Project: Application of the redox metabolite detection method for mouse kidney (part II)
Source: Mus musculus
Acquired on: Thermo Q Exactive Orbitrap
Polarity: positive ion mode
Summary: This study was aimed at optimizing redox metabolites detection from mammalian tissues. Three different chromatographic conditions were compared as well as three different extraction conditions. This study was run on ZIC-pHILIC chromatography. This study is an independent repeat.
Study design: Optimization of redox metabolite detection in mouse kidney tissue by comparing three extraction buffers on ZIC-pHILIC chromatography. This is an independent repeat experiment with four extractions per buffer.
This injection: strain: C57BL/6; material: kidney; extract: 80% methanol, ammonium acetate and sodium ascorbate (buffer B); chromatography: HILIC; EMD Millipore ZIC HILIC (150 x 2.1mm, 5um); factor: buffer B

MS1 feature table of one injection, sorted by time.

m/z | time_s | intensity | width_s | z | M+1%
341.885 | 1173 | 8.2e4 | 37 | - | -
561.829 | 1173 | 6.5e4 | 33 | - | -
559.856 | 1173 | 5.5e4 | 31 | - | -
526.883 | 1174 | 2.7e5 | 39 | - | -
312.907 | 1174 | 1.7e5 | 42 | - | -
674.838 | 1174 | 1.1e5 | 30 | - | -
128.949 | 1174 | 1.1e5 | 25 | - | -
550.837 | 1174 | 8.1e4 | 27 | - | -
274.935 | 1174 | 8.0e4 | 45 | - | -
550.814 | 1174 | 8.0e4 | 45 | - | -
485.829 | 1174 | 7.1e4 | 37 | - | -
499.828 | 1174 | 6.4e4 | 28 | - | -
382.878 | 1174 | 4.0e4 | 28 | - | -
189.148 | 1174 | 3.9e4 | 13 | - | -
396.817 | 1174 | 3.7e4 | 21 | - | -
286.928 | 1176 | 1.3e5 | 43 | - | -
623.829 | 1176 | 1.1e5 | 33 | - | -
634.820 | 1176 | 9.0e4 | 22 | - | -
583.810 | 1176 | 6.1e4 | 30 | - | -
625.800 | 1176 | 5.7e4 | 15 | - | -
710.767 | 1176 | 3.7e4 | 21 | - | -
716.830 | 1177 | 1.9e5 | 33 | - | -
531.816 | 1177 | 1.1e5 | 30 | - | -
590.856 | 1177 | 7.1e4 | 24 | - | -
656.802 | 1177 | 7.0e4 | 30 | - | -
917.768 | 1177 | 5.2e4 | 24 | - | -
655.832 | 1177 | 4.1e4 | 16 | - | -
508.847 | 1179 | 3.6e5 | 36 | - | -
530.830 | 1179 | 3.5e5 | 36 | - | -
676.811 | 1179 | 2.6e5 | 33 | - | -
234.077 | 1179 | 2.4e5 | 73 | - | -
698.793 | 1179 | 2.3e5 | 34 | - | -
378.879 | 1179 | 1.8e5 | 39 | - | -
444.851 | 1179 | 1.3e5 | 40 | - | -
484.844 | 1179 | 1.2e5 | 36 | - | -
643.838 | 1179 | 1.1e5 | 30 | - | -
584.801 | 1179 | 1.1e5 | 34 | - | -
601.847 | 1179 | 1.1e5 | 30 | - | -
539.847 | 1179 | 8.9e4 | 28 | - | -
314.902 | 1179 | 7.6e4 | 37 | - | -
645.810 | 1179 | 7.2e4 | 24 | - | -
690.764 | 1179 | 6.2e4 | 25 | - | -
855.766 | 1179 | 5.7e4 | 25 | - | -
562.818 | 1179 | 4.6e4 | 34 | - | -
709.784 | 1179 | 4.5e4 | 27 | - | -
633.783 | 1179 | 3.9e4 | 19 | - | -
272.915 | 1179 | 3.7e4 | 18 | - | -
636.794 | 1180 | 3.5e5 | 33 | - | -
592.803 | 1180 | 2.5e5 | 34 | - | -
804.758 | 1180 | 1.7e5 | 30 | - | -
581.838 | 1180 | 1.3e5 | 30 | - | -
764.739 | 1180 | 1.3e5 | 34 | - | -
685.830 | 1180 | 1.2e5 | 30 | - | -
551.812 | 1180 | 1.0e5 | 36 | - | -
665.820 | 1180 | 9.8e4 | 30 | - | -
466.841 | 1180 | 9.0e4 | 30 | - | -
802.785 | 1180 | 8.0e4 | 22 | - | -
594.801 | 1180 | 7.2e4 | 28 | - | -
771.784 | 1180 | 5.6e4 | 27 | - | -
637.779 | 1180 | 5.3e4 | 33 | - | -
212.033 | 1180 | 5.1e4 | 31 | - | -
886.766 | 1180 | 5.0e4 | 25 | - | -
466.857 | 1180 | 4.7e4 | 16 | - | -
678.772 | 1180 | 4.4e4 | 10 | - | -
751.774 | 1180 | 4.3e4 | 21 | - | -
229.235 | 1180 | 4.1e4 | 13 | - | -
420.867 | 1180 | 4.1e4 | 37 | - | -
169.949 | 1180 | 4.0e4 | 21 | - | -
611.803 | 1180 | 3.8e4 | 25 | - | -
592.828 | 1182 | 3.0e5 | 36 | - | -
358.892 | 1182 | 2.4e5 | 40 | - | -
822.793 | 1182 | 1.2e5 | 33 | - | -
826.740 | 1182 | 1.2e5 | 30 | - | -
707.811 | 1182 | 9.6e4 | 28 | - | -
128.948 | 1182 | 8.2e4 | 30 | - | -
811.804 | 1182 | 8.0e4 | 22 | - | -
667.793 | 1182 | 6.5e4 | 27 | - | -
950.739 | 1182 | 4.9e4 | 30 | - | -
824.766 | 1182 | 4.9e4 | 18 | - | -
486.865 | 1183 | 3.3e5 | 37 | - | -
380.900 | 1183 | 2.4e5 | 39 | - | -
548.865 | 1183 | 1.9e5 | 33 | - | -
612.838 | 1183 | 1.1e5 | 28 | - | -
760.793 | 1183 | 1.0e5 | 34 | - | -
742.756 | 1183 | 9.5e4 | 36 | - | -
727.821 | 1183 | 9.1e4 | 28 | - | -
687.802 | 1183 | 8.7e4 | 30 | - | -
603.819 | 1183 | 8.0e4 | 30 | - | -
853.794 | 1183 | 6.2e4 | 25 | - | -
610.865 | 1183 | 5.7e4 | 30 | - | -
694.847 | 1183 | 5.5e4 | 34 | - | -
740.785 | 1183 | 5.4e4 | 21 | - | -
528.855 | 1183 | 5.4e4 | 21 | - | -
700.768 | 1183 | 4.7e4 | 34 | - | -
932.702 | 1183 | 4.6e4 | 34 | - | -
179.064 | 1183 | 4.5e4 | 60 | - | -
990.757 | 1183 | 4.3e4 | 12 | - | -
968.777 | 1183 | 4.1e4 | 18 | - | -
711.757 | 1183 | 3.9e4 | 21 | - | -
794.754 | 1183 | 3.7e4 | 25 | - | -
464.883 | 1185 | 2.4e5 | 37 | - | -
906.777 | 1185 | 1.1e5 | 31 | - | -
780.802 | 1185 | 9.6e4 | 27 | - | -
800.813 | 1185 | 8.8e4 | 30 | - | -
844.776 | 1185 | 7.8e4 | 28 | - | -
128.958 | 1185 | 7.3e4 | 27 | - | -
864.786 | 1185 | 7.1e4 | 22 | - | -
884.793 | 1185 | 5.5e4 | 33 | - | -
870.702 | 1185 | 5.2e4 | 28 | - | -
402.882 | 1186 | 5.8e5 | 39 | 1 | 5
296.918 | 1186 | 5.2e5 | 42 | - | -
614.811 | 1186 | 3.5e5 | 33 | - | -
570.847 | 1186 | 3.2e5 | 34 | - | -
252.928 | 1186 | 3.1e5 | 43 | - | -
654.830 | 1186 | 3.1e5 | 33 | - | -
632.848 | 1186 | 1.9e5 | 34 | - | -
738.812 | 1186 | 1.7e5 | 28 | - | -
696.821 | 1186 | 1.2e5 | 24 | - | -
358.918 | 1186 | 1.1e5 | 42 | - | -
769.812 | 1186 | 9.7e4 | 25 | - | -
718.803 | 1186 | 9.2e4 | 28 | - | -
928.759 | 1186 | 8.4e4 | 31 | - | -
833.785 | 1186 | 7.8e4 | 21 | - | -
212.936 | 1186 | 7.5e4 | 43 | - | -
791.794 | 1186 | 7.0e4 | 25 | - | -
875.776 | 1186 | 6.6e4 | 30 | - | -
605.792 | 1186 | 6.6e4 | 27 | - | -
897.757 | 1186 | 4.8e4 | 19 | - | -
319.903 | 1186 | 4.4e4 | 40 | - | -
524.837 | 1186 | 4.2e4 | 30 | - | -
959.756 | 1186 | 4.1e4 | 13 | - | -
658.775 | 1188 | 3.5e5 | 33 | - | -
208.938 | 1188 | 2.4e5 | 42 | - | -
720.776 | 1188 | 2.2e5 | 31 | - | -
782.775 | 1188 | 1.7e5 | 31 | - | -
541.819 | 1188 | 1.3e5 | 28 | - | -
316.188 | 1188 | 1.3e5 | 87 | - | -
698.766 | 1188 | 1.1e5 | 33 | - | -
498.831 | 1188 | 1.0e5 | 30 | - | -
749.802 | 1188 | 9.9e4 | 27 | - | -
487.841 | 1188 | 8.7e4 | 30 | 1 | 41
729.793 | 1188 | 7.7e4 | 25 | - | -
435.855 | 1188 | 6.7e4 | 25 | - | -
615.797 | 1188 | 6.7e4 | 31 | - | -
813.776 | 1188 | 6.2e4 | 27 | - | -
236.922 | 1188 | 6.2e4 | 42 | - | -
590.808 | 1188 | 6.1e4 | 30 | - | -
626.789 | 1188 | 6.0e4 | 30 | - | -
497.856 | 1188 | 5.8e4 | 28 | - | -
342.886 | 1188 | 5.5e4 | 24 | - | -
656.777 | 1188 | 5.3e4 | 39 | 1 | 64
668.781 | 1188 | 5.0e4 | 33 | - | -
553.814 | 1188 | 4.9e4 | 34 | - | -
939.747 | 1188 | 4.5e4 | 25 | - | -
866.726 | 1188 | 4.5e4 | 30 | - | -
604.794 | 1188 | 4.4e4 | 12 | - | -
354.895 | 1188 | 3.8e4 | 27 | - | -
763.751 | 1188 | 3.7e4 | 22 | - | -
140.971 | 1189 | 3.1e5 | 58 | - | -
954.683 | 1189 | 5.8e4 | 31 | - | -
352.900 | 1191 | 4.9e4 | 43 | - | -
622.796 | 1191 | 4.1e4 | 9 | - | -
684.792 | 1192 | 4.6e4 | 42 | - | -
549.803 | 1192 | 4.0e4 | 31 | - | -
242.914 | 1192 | 3.8e4 | 12 | - | -
673.804 | 1194 | 5.0e4 | 21 | - | -
662.816 | 1194 | 4.4e4 | 7 | - | -
692.784 | 1195 | 4.8e4 | 9 | - | -
714.768 | 1197 | 5.3e4 | 10 | - | -
608.776 | 1197 | 4.8e4 | 12 | - | -
736.745 | 1197 | 4.6e4 | 16 | - | -
539.804 | 1197 | 4.1e4 | 15 | - | -
502.813 | 1198 | 1.2e5 | 12 | - | -
674.749 | 1198 | 7.0e4 | 15 | - | -
630.786 | 1198 | 5.3e4 | 9 | - | -
396.848 | 1200 | 3.2e5 | 13 | - | -
462.820 | 1200 | 2.2e5 | 13 | - | -
568.785 | 1200 | 1.7e5 | 12 | - | -
670.803 | 1200 | 7.5e4 | 12 | - | -
524.820 | 1200 | 5.9e4 | 13 | - | -
608.803 | 1200 | 5.8e4 | 9 | - | -
84.911 | 1200 | 4.7e4 | 36 | - | -
396.875 | 1200 | 4.7e4 | 10 | - | -
296.926 | 1200 | 4.2e4 | 24 | - | -
394.853 | 1200 | 4.1e4 | 12 | - | -
586.821 | 1200 | 4.1e4 | 10 | - | -
602.759 | 1200 | 3.9e4 | 7 | - | -
356.856 | 1201 | 4.2e5 | 13 | - | -
418.856 | 1201 | 1.1e5 | 12 | - | -
440.839 | 1201 | 1.0e5 | 12 | - | -
268.902 | 1201 | 7.9e4 | 13 | - | -
542.857 | 1201 | 7.1e4 | 10 | - | -
496.794 | 1201 | 5.5e4 | 9 | - | -
502.839 | 1201 | 5.5e4 | 12 | - | -
480.857 | 1201 | 5.3e4 | 10 | - | -
224.912 | 1201 | 5.0e4 | 13 | - | -
292.882 | 1201 | 5.0e4 | 10 | - | -
562.765 | 1201 | 4.5e4 | 9 | - | -
668.737 | 1201 | 4.0e4 | 7 | - | -
334.874 | 1203 | 2.3e5 | 12 | - | -
312.892 | 1203 | 1.2e5 | 10 | - | -
584.759 | 1203 | 9.7e4 | 9 | - | -
518.787 | 1203 | 8.2e4 | 9 | - | -
390.831 | 1203 | 5.9e4 | 13 | - | -
430.823 | 1203 | 5.3e4 | 12 | - | -
186.918 | 1203 | 4.9e4 | 12 | - | -
372.830 | 1204 | 3.0e5 | 11 | - | -
412.822 | 1204 | 2.2e5 | 12 | - | -
146.925 | 1204 | 1.9e5 | 16 | - | -
478.794 | 1204 | 1.8e5 | 11 | - | -
218.896 | 1204 | 1.0e5 | 15 | - | -
284.867 | 1204 | 9.5e4 | 11 | - | -
324.859 | 1204 | 8.6e4 | 15 | - | -
222.917 | 1204 | 7.5e4 | 15 | - | -
434.830 | 1204 | 7.4e4 | 11 | - | -
558.831 | 1204 | 7.2e4 | 9 | - | -
456.813 | 1204 | 6.3e4 | 9 | - | -
500.870 | 1204 | 6.0e4 | 15 | - | -
534.761 | 1204 | 4.4e4 | 9 | - | -
328.881 | 1204 | 4.4e4 | 10 | - | -
302.902 | 1204 | 4.1e4 | 9 | - | -
518.813 | 1204 | 4.0e4 | 9 | - | -
322.876 | 1204 | 4.0e4 | 11 | - | -
300.894 | 1204 | 3.9e4 | 14 | - | -
306.858 | 1206 | 4.6e5 | 12 | - | -
350.848 | 1206 | 1.8e5 | 12 | - | -
494.768 | 1206 | 1.4e5 | 9 | - | -
268.863 | 1206 | 1.0e5 | 15 | - | -
328.866 | 1206 | 9.1e4 | 12 | - | -
308.856 | 1206 | 6.8e4 | 11 | - | -
600.733 | 1206 | 5.5e4 | 8 | - | -
496.831 | 1206 | 5.1e4 | 9 | - | -
242.910 | 1206 | 4.4e4 | 8 | - | -
374.828 | 1206 | 4.3e4 | 9 | - | -
412.848 | 1206 | 4.0e4 | 8 | - | -
430.795 | 1206 | 3.8e4 | 8 | - | -
202.918 | 1206 | 3.7e4 | 12 | - | -
388.804 | 1207 | 2.3e5 | 12 | - | -
428.796 | 1207 | 1.4e5 | 12 | - | -
450.804 | 1207 | 8.4e4 | 9 | - | -
472.787 | 1207 | 6.7e4 | 9 | - | -
406.805 | 1207 | 6.1e4 | 12 | - | -
616.705 | 1207 | 5.5e4 | 6 | - | -
196.938 | 1207 | 5.0e4 | 14 | - | -
344.855 | 1207 | 4.5e4 | 9 | - | -
284.876 | 1207 | 4.3e4 | 14 | - | -
512.805 | 1207 | 4.2e4 | 11 | - | -
596.786 | 1207 | 4.0e4 | 8 | - | -
528.743 | 1207 | 3.8e4 | 8 | - | -
446.795 | 1207 | 3.8e4 | 15 | - | -
510.743 | 1209 | 1.2e5 | 11 | - | -
324.830 | 1209 | 8.2e4 | 15 | - | -
574.805 | 1209 | 6.6e4 | 12 | - | -
488.761 | 1209 | 5.6e4 | 11 | - | -
422.778 | 1209 | 5.5e4 | 13 | - | -
304.863 | 1209 | 4.3e4 | 27 | - | -
322.832 | 1210 | 3.8e5 | 14 | - | -
366.822 | 1210 | 1.8e5 | 14 | - | -
526.716 | 1210 | 1.0e5 | 13 | - | -
444.770 | 1210 | 1.0e5 | 14 | - | -
178.903 | 1210 | 8.3e4 | 21 | - | -
300.841 | 1210 | 7.3e4 | 15 | - | -
390.802 | 1210 | 5.7e4 | 9 | - | -
446.768 | 1210 | 5.0e4 | 8 | - | -
428.822 | 1210 | 5.0e4 | 16 | - | -
234.923 | 1210 | 5.0e4 | 21 | - | -
612.760 | 1210 | 4.3e4 | 11 | - | -
360.829 | 1210 | 4.2e4 | 19 | - | -
550.760 | 1210 | 4.1e4 | 11 | - | -
512.740 | 1210 | 3.8e4 | 8 | - | -
338.806 | 1212 | 2.9e5 | 49 | - | -
404.778 | 1212 | 1.7e5 | 15 | - | -
202.892 | 1212 | 9.0e4 | 15 | - | -
590.779 | 1212 | 7.5e4 | 13 | - | -
528.779 | 1212 | 6.8e4 | 13 | - | -
628.735 | 1212 | 6.1e4 | 18 | - | -
406.776 | 1212 | 5.7e4 | 15 | - | -
460.745 | 1213 | 8.0e4 | 19 | - | -
728.691 | 1213 | 4.4e4 | 12 | - | -
666.690 | 1213 | 3.7e4 | 19 | - | -
382.796 | 1215 | 2.1e5 | 21 | - | -
444.796 | 1215 | 8.8e4 | 21 | - | -
466.778 | 1215 | 7.6e4 | 15 | - | -
504.735 | 1215 | 7.4e4 | 18 | - | -
704.646 | 1215 | 4.4e4 | 10 | - | -
394.845 | 1215 | 4.1e4 | 13 | - | -
482.752 | 1216 | 9.9e4 | 42 | - | -
544.753 | 1216 | 8.9e4 | 45 | - | -
320.837 | 1216 | 7.2e4 | 48 | - | -
476.719 | 1216 | 6.2e4 | 43 | - | -
766.648 | 1216 | 6.0e4 | 13 | - | -
462.742 | 1216 | 4.0e4 | 9 | - | -
606.753 | 1218 | 1.1e5 | 46 | - | -
300.811 | 1219 | 2.6e5 | 43 | - | -
420.752 | 1219 | 1.8e5 | 46 | - | -
558.664 | 1219 | 8.4e4 | 36 | - | -
622.663 | 1219 | 4.0e4 | 13 | - | -
608.751 | 1221 | 4.6e4 | 40 | - | -
882.576 | 1221 | 4.1e4 | 28 | - | -
360.814 | 1222 | 1.9e5 | 45 | - | -
520.708 | 1222 | 6.5e4 | 42 | - | -
682.664 | 1224 | 6.2e4 | 36 | - | -
546.751 | 1224 | 3.8e4 | 28 | - | -
498.726 | 1225 | 1.3e5 | 37 | - | -
356.778 | 1225 | 9.9e4 | 40 | - | -
744.665 | 1225 | 6.8e4 | 21 | - | -
782.621 | 1225 | 6.5e4 | 36 | - | -
538.681 | 1225 | 5.3e4 | 31 | - | -
402.783 | 1225 | 4.1e4 | 43 | - | -
646.707 | 1225 | 3.7e4 | 36 | - | -
354.780 | 1227 | 2.8e5 | 40 | - | -
460.770 | 1227 | 1.6e5 | 39 | - | -
522.771 | 1228 | 6.4e4 | 45 | - | -
658.616 | 1228 | 5.2e4 | 34 | - | -
400.768 | 1230 | 9.7e4 | 39 | - | -
760.639 | 1230 | 7.9e4 | 33 | 1 | 34
700.637 | 1230 | 4.3e4 | 31 | - | -
138.919 | 1231 | 1.8e5 | 37 | - | -
180.871 | 1231 | 9.2e4 | 37 | - | -
438.724 | 1231 | 8.9e4 | 30 | - | -
362.812 | 1231 | 6.8e4 | 43 | - | -
620.664 | 1231 | 4.7e4 | 43 | - | -
630.681 | 1231 | 4.5e4 | 24 | - | -
714.612 | 1231 | 4.3e4 | 19 | - | -
776.612 | 1231 | 4.3e4 | 24 | - | -
588.690 | 1231 | 3.9e4 | 22 | - | -
579.703 | 1231 | 3.8e4 | 31 | - | -
334.787 | 1231 | 3.7e4 | 34 | - | -
276.831 | 1233 | 4.2e5 | 33 | - | -
560.727 | 1233 | 1.5e5 | 37 | - | -
234.840 | 1233 | 1.4e5 | 36 | - | -
676.657 | 1233 | 9.5e4 | 27 | - | -
372.752 | 1233 | 9.0e4 | 28 | - | -
478.742 | 1233 | 8.2e4 | 30 | - | -
662.681 | 1233 | 7.9e4 | 31 | - | -
624.725 | 1233 | 7.5e4 | 36 | - | -
574.637 | 1233 | 7.2e4 | 31 | - | -
614.656 | 1233 | 7.2e4 | 22 | - | -
492.692 | 1233 | 5.6e4 | 34 | - | -
679.659 | 1233 | 4.7e4 | 25 | - | -
616.655 | 1233 | 4.7e4 | 27 | - | -
96.928 | 1234 | 2.0e5 | 34 | - | -
278.829 | 1234 | 1.2e5 | 34 | - | -
452.699 | 1234 | 9.8e4 | 25 | - | -
536.683 | 1234 | 9.5e4 | 34 | - | -
478.715 | 1234 | 5.1e4 | 36 | - | -
470.701 | 1234 | 4.4e4 | 34 | - | -
576.665 | 1234 | 4.2e4 | 27 | - | -
652.612 | 1234 | 4.0e4 | 13 | - | -
716.611 | 1234 | 3.8e4 | 12 | - | -
517.703 | 1234 | 3.8e4 | 19 | - | -
200.128 | 1234 | 3.7e4 | 16 | - | -
198.899 | 1236 | 7.5e4 | 40 | - | -
338.832 | 1237 | 1.8e5 | 36 | - | -
416.742 | 1237 | 1.1e5 | 28 | - | -
516.698 | 1237 | 5.0e4 | 27 | - | -
680.657 | 1237 | 4.8e4 | 28 | - | -
494.689 | 1237 | 4.6e4 | 25 | - | -
619.690 | 1237 | 3.9e4 | 10 | - | -
738.592 | 1237 | 3.8e4 | 28 | - | -
232.842 | 1239 | 4.5e5 | 36 | - | -
376.788 | 1239 | 3.5e5 | 33 | - | -
316.785 | 1239 | 2.6e5 | 31 | - | -
370.754 | 1239 | 2.1e5 | 31 | - | -
476.744 | 1239 | 2.0e5 | 28 | - | -
414.744 | 1239 | 2.0e5 | 31 | - | -
638.700 | 1239 | 1.6e5 | 27 | - | -
243.980 | 1239 | 1.3e5 | 48 | - | -
378.786 | 1239 | 1.3e5 | 33 | - | -
660.683 | 1239 | 1.3e5 | 34 | 1 | 42
438.788 | 1239 | 1.2e5 | 31 | - | -
576.701 | 1239 | 1.1e5 | 25 | - | -
598.682 | 1239 | 1.1e5 | 31 | 1 | 34
514.700 | 1239 | 1.0e5 | 25 | - | -
336.810 | 1239 | 9.3e4 | 37 | - | -
277.095 | 1239 | 9.0e4 | 50 | - | -
640.699 | 1239 | 8.5e4 | 25 | - | -
698.638 | 1239 | 7.5e4 | 30 | 1 | 53
678.655 | 1239 | 6.2e4 | 27 | - | -
798.595 | 1239 | 6.2e4 | 28 | - | -
800.594 | 1239 | 6.1e4 | 27 | - | -
578.698 | 1239 | 6.1e4 | 25 | - | -
636.639 | 1239 | 5.9e4 | 25 | - | -
720.620 | 1239 | 5.3e4 | 39 | - | -
388.755 | 1239 | 5.0e4 | 28 | - | -
176.867 | 1239 | 5.0e4 | 31 | - | -
552.654 | 1239 | 4.5e4 | 22 | - | -
629.682 | 1239 | 4.5e4 | 24 | - | -
440.786 | 1239 | 4.3e4 | 30 | - | -
606.668 | 1239 | 3.8e4 | 15 | - | -
458.749 | 1239 | 3.7e4 | 31 | - | -
398.770 | 1240 | 2.6e5 | 40 | - | -
436.726 | 1240 | 1.7e5 | 34 | - | -
622.727 | 1240 | 1.6e5 | 37 | - | -
562.724 | 1240 | 7.0e4 | 37 | - | -
538.745 | 1240 | 6.7e4 | 27 | - | -
418.756 | 1240 | 6.1e4 | 31 | - | -
462.768 | 1240 | 6.0e4 | 45 | - | -
500.724 | 1240 | 5.7e4 | 34 | - | -
587.690 | 1240 | 4.3e4 | 15 | - | -
836.551 | 1240 | 3.8e4 | 27 | - | -
638.637 | 1240 | 3.7e4 | 30 | - | -
900.549 | 1240 | 3.7e4 | 24 | - | -
736.595 | 1242 | 6.2e4 | 30 | - | -
762.638 | 1242 | 5.1e4 | 30 | - | -
648.660 | 1242 | 4.0e4 | 13 | - | -
254.865 | 1243 | 1.3e5 | 44 | - | -
177.879 | 1243 | 6.4e4 | 34 | - | -
332.842 | 1245 | 7.7e4 | 44 | - | -
376.803 | 1245 | 4.1e4 | 45 | - | -
454.726 | 1246 | 6.7e4 | 44 | - | -
332.789 | 1248 | 9.3e4 | 42 | - | -
234.865 | 1248 | 5.0e4 | 33 | - | -
